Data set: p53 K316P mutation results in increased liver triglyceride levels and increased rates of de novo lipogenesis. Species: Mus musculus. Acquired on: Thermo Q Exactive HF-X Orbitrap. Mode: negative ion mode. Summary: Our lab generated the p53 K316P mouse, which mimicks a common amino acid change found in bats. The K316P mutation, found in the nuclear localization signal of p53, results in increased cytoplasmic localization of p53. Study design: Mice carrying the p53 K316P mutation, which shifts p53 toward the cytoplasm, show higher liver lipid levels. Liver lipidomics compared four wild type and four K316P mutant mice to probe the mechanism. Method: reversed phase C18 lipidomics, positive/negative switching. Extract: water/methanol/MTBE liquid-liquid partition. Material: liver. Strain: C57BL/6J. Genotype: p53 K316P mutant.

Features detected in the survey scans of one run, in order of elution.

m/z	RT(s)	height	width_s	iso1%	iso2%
1799.1167	479	3.8e5	32	-	-
218.7443	479	2.7e5	7	-	-
826.5619	479	1.9e5	7	-	-
893.0411	479	1.7e5	33	-	-
818.5537	479	1.3e5	10	-	-
468.9917	479	1.3e5	14	-	-
420.9914	479	1.2e5	16	-	-
276.9908	479	8.5e4	10	-	-
778.5042	480	3.3e5	11	55	-
786.5083	480	1.6e5	8	-	-
379.0005	480	1.2e5	40	-	-
322.9934	480	1.2e5	10	-	-
330.9999	480	1.1e5	16	-	-
477.0179	480	1.0e5	11	-	-
329.0037	480	9.2e4	13	-	-
415.0200	480	8.1e4	13	-	-
645.5114	482	4.4e5	10	45	-
497.0963	482	2.0e5	55	-	-
823.5336	483	4.4e5	8	-	-
804.5204	483	1.8e5	7	-	-
557.4581	483	1.7e5	34	-	-
505.0112	483	1.3e5	20	-	-
385.0096	483	1.1e5	11	-	-
373.0104	483	1.1e5	11	-	-
418.9947	483	1.0e5	34	-	-
483.0082	483	1.0e5	21	-	-
384.9915	483	1.0e5	14	-	-
371.0141	483	8.9e4	10	-	-
837.4901	484	5.0e5	7	-	-
332.9979	484	1.9e5	63	-	-
445.0106	484	1.5e5	21	-	-
356.9980	484	1.4e5	21	-	-
204.9889	484	1.0e5	11	-	-
519.0272	484	9.0e4	5	-	-
863.5291	486	3.8e5	10	-	-
877.4837	486	2.2e5	9	-	-
776.4995	486	1.8e5	7	-	-
284.0202	486	1.6e5	14	-	-
246.9997	486	1.3e5	17	-	-
340.2033	486	1.1e5	11	-	-
437.0042	486	9.8e4	14	-	-
513.0169	486	8.8e4	10	-	-
316.9839	487	1.4e5	36	-	-
342.9995	487	1.3e5	17	-	-
278.9867	487	1.0e5	22	-	-
351.0068	487	9.3e4	16	-	-
252.9905	487	9.2e4	11	-	-
1091.7547	489	1.8e5	77	-	-
487.0203	489	1.6e5	26	-	-
473.0042	489	1.6e5	23	-	-
457.0108	489	1.3e5	9	-	-
336.9905	489	1.2e5	16	-	-
493.0105	489	1.0e5	9	-	-
216.9894	489	1.0e5	13	-	-
324.9905	489	9.9e4	14	-	-
903.5585	489	9.0e4	14	-	-
616.4628	490	7.6e5	11	42	-
808.4933	490	6.3e5	9	56	-
446.3770	490	6.1e5	7	36	-
940.5333	490	2.8e5	13	57	-
876.4814	490	2.5e5	14	-	-
218.7472	490	2.2e5	7	-	-
440.9993	490	1.5e5	39	-	-
338.9880	490	9.5e4	13	-	-
905.5196	492	3.2e5	10	61	-
540.0896	493	2.5e5	86	-	-
1765.9464	493	1.7e5	16	-	-
220.9839	493	1.3e5	16	-	-
762.5088	495	5.9e5	10	53	-
522.3942	495	1.4e5	6	-	-
307.0006	495	1.1e5	7	-	-
823.5340	496	8.9e5	8	29	-
845.0712	496	1.7e5	11	-	-
387.0262	496	1.1e5	7	-	-
758.4773	497	4.9e5	13	45	-
327.0064	497	1.1e5	6	-	-
842.5561	499	4.0e5	7	47	-
914.4461	499	1.6e5	9	-	-
1198.8181	499	1.1e5	26	-	-
862.5423	500	4.0e5	7	-	-
1265.9812	500	1.6e5	16	-	-
218.7427	502	4.2e5	7	-	-
1800.1185	502	3.8e5	17	54	-
955.4924	502	3.6e5	9	64	-
862.5919	502	3.3e5	16	-	-
877.4792	502	3.3e5	7	61	-
919.4415	502	3.1e5	7	-	-
904.4957	502	2.3e5	9	-	-
498.0425	502	1.8e5	10	-	-
397.0101	502	1.2e5	16	-	-
296.9971	502	1.1e5	29	-	-
852.4818	503	9.4e5	12	62	-
918.4379	503	3.1e5	7	-	-
1624.0659	503	3.0e5	6	-	-
920.4689	503	3.0e5	9	-	-
860.5464	503	2.8e5	6	-	-
423.0076	503	1.6e5	46	-	-
286.9932	503	1.4e5	97	-	-
455.0138	503	1.4e5	10	-	-
483.0079	503	1.2e5	12	-	-
461.0038	503	1.2e5	27	-	-
341.1092	503	1.1e5	9	-	-
984.5205	505	3.3e5	7	-	-
743.4669	505	2.3e5	7	-	-
782.5347	505	2.2e5	13	-	-
839.5200	505	2.1e5	6	-	-
331.0215	505	1.5e5	23	-	-
380.9974	505	1.3e5	43	-	-
314.9879	505	1.0e5	19	-	-
429.0164	505	9.7e4	14	-	-
916.5338	506	1.1e6	7	56	-
368.9974	506	1.6e5	25	-	-
863.5966	506	1.1e5	14	-	-
490.9950	506	1.1e5	22	-	-
856.5106	508	7.1e5	12	-	-
903.5607	508	2.2e5	6	-	-
869.5334	508	2.0e5	7	-	-
772.5151	509	3.0e5	15	-	-
909.0355	509	1.3e5	19	-	-
679.9825	512	3.9e5	38	-	-
473.2830	512	2.3e5	12	-	-
629.0391	512	1.9e5	62	-	-
966.5489	513	1.0e6	8	49	-
652.4570	513	4.7e5	6	-	-
592.4354	513	3.1e5	6	-	-
792.5830	515	6.5e5	8	-	-
814.5181	515	6.4e5	7	48	-
1603.0780	515	5.7e5	10	-	-
1672.0764	515	4.5e5	7	-	-
841.5390	515	4.3e5	7	-	-
907.5349	515	4.1e5	8	-	-
1201.8385	515	3.8e5	29	-	-
780.5189	515	3.6e5	10	-	-
960.5212	515	2.9e5	13	-	-
890.5236	515	2.3e5	6	-	-
745.5032	516	9.5e5	13	57	-
1678.1076	516	8.8e5	7	101	-
743.4886	516	7.3e5	10	46	-
1702.1069	516	5.3e5	6	135	-
1697.0822	516	5.2e5	8	-	-
285.0166	516	4.7e5	212	-	-
302.2196	516	3.1e5	21	-	-
604.4626	516	2.8e5	6	-	-
391.0014	516	2.2e5	28	-	-
242.9864	516	1.7e5	24	-	-
807.5024	517	4.7e5	14	-	-
924.5775	517	3.8e5	7	-	-
813.5173	517	3.6e5	8	-	-
525.0178	517	2.2e5	24	-	-
298.9934	517	2.1e5	28	-	-
322.9929	517	2.0e5	13	-	-
1564.0397	519	6.8e5	7	96	-
1721.0837	519	6.4e5	6	-	-
1665.9564	519	2.7e5	129	-	-
776.5250	519	2.3e5	6	-	-
836.5457	520	5.9e5	8	-	-
984.5215	520	5.6e5	8	69	-
838.5141	520	5.5e5	6	-	-
710.4774	520	4.4e5	14	-	-
869.5199	520	4.0e5	6	-	-
1135.7536	520	2.0e5	14	-	-
780.4830	522	5.2e5	10	66	-
769.5040	523	5.3e5	6	-	-
1679.1125	526	9.0e5	6	58	43
1370.7800	526	7.0e5	7	79	-
1601.0773	526	6.2e5	4	80	-
871.5510	526	5.0e5	6	79	-
847.5502	526	3.5e5	7	-	-
891.5523	527	8.7e5	8	-	-
630.4784	527	7.5e5	8	-	-
1010.5362	527	6.9e5	8	-	-
1641.0741	527	6.6e5	5	80	-
1670.0738	527	2.9e5	15	-	-
397.2272	527	2.8e5	8	-	-
540.0894	527	2.7e5	12	-	-
1772.1101	529	9.4e5	7	127	-
719.5353	529	5.5e5	8	54	-
1020.4899	529	3.5e5	7	-	-
879.4998	529	3.2e5	5	-	-
901.5454	530	1.1e6	8	51	-
812.5482	530	7.3e5	10	-	-
659.5148	530	5.3e5	7	-	-
804.4808	530	5.0e5	7	-	-
862.5965	530	4.3e5	22	-	-
1799.1170	530	3.8e5	12	86	-
440.9990	530	2.1e5	21	-	-
264.9907	530	1.8e5	12	-	-
1465.9690	531	3.6e5	41	-	-
218.7370	533	8.3e5	17	-	-
1608.0226	533	6.4e5	8	127	78
1722.0944	533	5.5e5	15	89	-
896.4686	533	5.3e5	10	-	-
845.4699	533	4.1e5	7	-	-
327.2331	533	3.7e5	14	-	-
960.5208	534	6.0e5	6	-	-
842.5369	534	5.0e5	7	-	-
1461.0438	534	3.0e5	6	-	-
1673.0837	535	7.8e5	6	-	-
1433.0564	535	4.9e5	6	-	-
1458.0634	535	3.8e5	6	-	-
627.5006	537	8.7e5	7	-	-
818.5559	537	6.1e5	6	-	-
793.5033	538	6.7e5	6	-	-
840.5583	540	1.1e6	6	-	-
1587.0454	540	5.5e5	25	122	-
809.5095	541	9.0e5	5	-	-
873.5665	541	6.7e5	5	-	-
782.5356	541	6.5e5	5	-	-
541.0860	542	1.1e6	154	-	-
867.5522	542	6.5e5	9	-	-
1563.0418	542	6.5e5	12	-	-
710.4783	544	6.3e5	7	-	-
624.5225	544	6.2e5	12	-	-
339.2001	545	6.7e5	23	-	-
840.5315	545	6.6e5	5	-	-
681.0361	545	5.9e5	12	-	-
256.0252	545	5.3e5	39	-	-
741.4727	546	7.7e5	9	-	-
951.5216	548	1.1e6	7	-	-
1637.0601	548	8.0e5	15	115	-
821.5346	549	7.2e5	12	-	-
847.5504	550	8.3e5	5	-	-
453.0332	550	6.5e5	112	-	-
901.5811	552	8.1e5	5	-	-
863.5239	552	3.8e5	15	-	-
826.9911	553	9.6e5	8	-	-
721.4823	554	1.0e6	13	-	-
733.4822	554	9.0e5	4	-	-
843.5517	554	7.5e5	9	-	-
870.5871	554	6.1e5	8	-	-
266.1515	554	3.5e5	9	-	-
279.2330	556	1.0e6	11	-	-
299.0685	556	5.1e5	11	-	-
1595.0969	557	1.1e6	8	-	-
1530.0559	557	1.0e6	8	-	-
686.4772	557	7.2e5	11	-	-
259.0175	557	3.1e5	11	-	-
1526.0252	558	1.0e6	5	109	-
1476.0081	558	9.6e5	5	-	-
303.2333	558	3.9e5	5	-	-
780.4816	559	9.4e5	7	-	-
1586.0424	561	5.0e5	13	-	-
1520.0626	562	9.2e5	13	-	-
1557.0778	562	5.0e5	7	-	-
1539.0468	562	4.4e5	7	-	-
784.5090	573	9.9e5	5	-	-
678.9792	573	9.3e5	6	-	-
721.4809	575	7.5e5	6	-	-
283.2644	602	1.0e6	22	-	-
419.2570	604	8.6e5	16	-	-
1090.7534	607	8.7e5	5	-	-
1531.0607	610	9.5e5	5	-	-
672.4702	611	9.3e5	19	-	-
1573.1080	612	8.9e5	9	-	-
291.9874	612	5.9e5	13	-	-
1719.1441	614	9.0e5	5	-	-
679.9828	614	6.7e5	13	-	-
1668.1176	615	1.0e6	8	-	-
508.3413	615	9.8e5	4	-	-
747.4968	615	8.3e5	8	-	-
866.0762	615	7.7e5	15	-	-
230.0123	615	7.5e5	18	-	-
786.5665	615	7.3e5	5	-	-
699.4973	616	7.5e5	15	-	-
697.4825	618	5.9e5	17	-	-
1506.0815	619	1.1e6	5	-	-
325.1844	619	7.1e5	6	-	-
728.5605	621	1.0e6	5	-	-
353.2004	621	4.2e5	6	-	-
1620.1179	627	1.1e6	10	115	-
671.4669	634	1.1e6	5	-	-
898.5798	646	5.1e5	12	-	-
879.5965	647	7.0e5	16	-	-
1542.1495	650	1.1e6	4	110	-
888.4693	650	7.7e5	7	-	-
888.5697	650	6.6e5	10	-	-
717.5929	651	1.1e6	5	-	-
764.5242	651	1.0e6	27	52	-
1524.1037	651	9.7e5	12	105	-
755.6084	651	9.5e5	5	-	-
1548.1041	653	8.0e5	16	-	-
740.5239	653	5.1e5	17	-	-
674.4853	654	6.1e5	24	-	-
781.6241	654	6.1e5	7	-	-
803.5654	655	1.1e6	26	-	-
828.5758	655	8.7e5	25	-	-
1592.1658	655	8.0e5	14	92	-
1514.1478	655	7.5e5	5	-	-
754.5672	655	6.6e5	6	-	-
1558.0828	655	6.2e5	10	-	-
1574.1191	655	4.2e5	11	-	-
1365.9749	655	3.6e5	11	-	-
1584.1010	656	6.0e5	9	79	-
256.0252	656	3.0e5	20	-	-
701.5129	658	7.8e5	13	46	-
305.2488	658	7.3e5	7	-	-
1486.8991	658	6.5e5	5	73	-
1184.8309	658	5.7e5	16	-	-
904.5295	658	5.7e5	7	-	-
914.4854	658	4.9e5	9	-	-
853.5302	658	4.7e5	7	-	-
1648.1426	658	4.2e5	8	90	-
540.0894	658	4.1e5	17	-	-
852.5177	658	3.9e5	9	-	-
806.4984	658	3.6e5	8	-	-
697.4822	658	3.1e5	22	-	-
1565.9602	658	3.0e5	11	-	-
1544.1015	659	8.8e5	9	52	75
699.4980	659	8.4e5	44	34	-
1522.8627	659	8.4e5	7	61	-
1559.0893	659	5.9e5	8	-	-
1438.8799	659	5.7e5	5	-	-
649.0455	659	5.4e5	12	-	-
714.5097	659	4.4e5	22	-	-
888.6238	659	4.2e5	7	-	-
913.4791	659	3.5e5	8	-	-
1201.8380	659	3.3e5	13	-	-
814.5602	660	7.5e5	20	-	-
266.1516	660	4.0e5	16	-	-
1572.0996	660	4.0e5	11	133	-
896.4751	660	2.9e5	5	-	-
1518.0896	662	1.1e6	5	68	-
464.3151	662	5.9e5	7	-	-
397.2266	662	4.2e5	18	-	-
1510.1103	662	3.6e5	4	-	-
862.6100	663	9.3e5	9	43	-
756.5926	663	5.8e5	7	-	-
808.5079	663	5.5e5	11	-	-
849.6227	664	5.4e5	12	-	-
1538.1505	666	7.8e5	9	101	-
1159.7210	666	6.3e5	9	-	-
1465.9692	666	3.6e5	9	-	-
1650.1649	667	7.4e5	5	-	-
1531.1521	667	3.5e5	8	-	-
1633.1977	668	1.0e6	7	79	-
1568.1837	668	1.0e6	5	83	-
874.5818	668	1.0e6	7	-	-
950.6121	668	8.3e5	7	-	-
1663.1951	668	7.6e5	5	-	-
682.0428	668	6.7e5	12	-	-
865.5802	668	4.0e5	9	68	-
968.5852	668	3.8e5	8	-	-
1514.1523	670	6.3e5	7	123	-
1611.1948	670	6.0e5	5	-	-
281.2489	670	5.9e5	7	-	-
266.9867	670	2.9e5	39	-	-
508.3418	670	2.9e5	5	-	-
1134.7539	671	4.2e5	16	-	-
650.0520	671	3.4e5	34	-	-
1660.2333	672	4.3e5	9	-	-
1591.2415	673	9.1e5	8	110	54
890.6303	673	9.1e5	4	-	-
1685.2419	673	7.5e5	9	-	-
845.6345	673	7.1e5	5	-	-
616.5688	673	5.1e5	7	-	-
1551.1824	673	3.9e5	7	-	-
1640.3102	675	9.9e5	7	107	64
662.5748	675	7.4e5	7	61	-
564.5373	675	7.2e5	5	-	-
793.6015	675	4.3e5	8	-	-
279.2331	675	2.8e5	8	-	-
1135.7570	675	2.2e5	31	-	-
848.5954	676	1.1e6	5	-	-
875.6158	676	7.5e5	8	31	-
642.5844	676	3.4e5	11	-	-
1635.2198	676	3.0e5	11	-	-
1605.2390	677	9.8e5	7	88	58
1529.2063	677	9.6e5	8	84	50
1558.1790	677	9.1e5	7	96	60
636.5586	677	5.0e5	7	-	-
1677.1924	677	4.8e5	5	-	-
819.6166	677	4.4e5	16	-	-
1211.7522	677	4.3e5	11	56	-
1585.1983	677	4.2e5	5	-	-
590.5530	677	3.5e5	5	-	-
485.2798	677	1.6e5	9	-	-
1249.8171	679	9.7e5	5	80	-
1265.8124	679	8.4e5	7	84	-
1503.1863	679	6.5e5	5	64	-
1612.1265	679	4.8e5	5	-	-
879.5488	679	3.9e5	5	-	-
1565.9610	679	3.3e5	27	-	-
940.5008	679	3.1e5	5	-	-
994.6012	679	2.7e5	7	-	-
303.2333	679	2.5e5	11	-	-
724.5024	679	2.4e5	26	-	-
308.9980	679	1.5e5	13	-	-
892.6454	680	8.5e5	5	68	-
1562.1164	680	8.3e5	5	108	57
930.5478	680	7.2e5	7	46	-
1200.8343	680	4.4e5	40	62	-
786.5294	680	4.0e5	8	-	-
1567.1539	680	3.4e5	8	-	-
695.5479	680	3.4e5	12	-	-
1533.1693	680	3.1e5	7	-	-
1491.1239	680	3.0e5	5	-	-
394.9952	680	1.3e5	8	-	-
855.5972	681	8.5e5	31	-	-
908.6396	681	7.7e5	7	70	-
880.5302	681	4.1e5	8	-	-
